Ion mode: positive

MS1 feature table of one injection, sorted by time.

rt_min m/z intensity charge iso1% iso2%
14.22 223.982 1.8e1 - - -
14.22 110.024 1.6e1 - - -
14.22 117.965 1.2e1 - - -
14.22 574.515 1.2e1 - - -
14.22 154.971 8.1e0 - - -
14.23 735.402 2.9e1 - - -
14.24 715.148 1.0e1 - - -
14.25 114.018 9.1e0 - - -
14.26 141.985 3.7e1 - - -
14.26 713.441 1.4e1 - - -
14.26 740.370 1.3e1 - - -
14.27 385.175 3.2e1 - - -
14.27 480.436 1.5e1 - - -
14.27 492.429 1.5e1 - - -
14.27 729.458 2.3e1 - - -
14.27 263.231 2.2e1 - - -
14.28 337.269 2.4e1 - - -
14.28 113.970 1.7e1 - - -
14.28 417.215 1.1e1 - - -
14.28 293.875 9.9e0 - - -
14.28 579.543 9.1e0 - - -
14.29 616.377 6.2e1 - - -
14.29 655.341 1.0e1 - - -
14.30 142.992 1.6e1 - - -
14.31 223.985 2.0e1 - - -
14.31 562.500 1.1e1 - - -
14.31 452.401 9.1e0 - - -
14.34 140.998 4.5e1 - - -
14.34 110.024 1.4e1 - - -
14.34 630.550 1.0e1 - - -
14.34 572.485 8.1e0 - - -
14.35 186.983 4.2e1 - - -
14.35 286.897 1.1e1 - - -
14.36 590.540 1.3e1 - - -
14.36 524.485 1.2e1 - - -
14.36 101.017 1.2e1 - - -
14.36 482.419 1.1e1 - - -
14.38 592.556 1.1e1 - - -
14.38 250.860 8.1e0 - - -
14.38 443.310 1.6e1 - - -
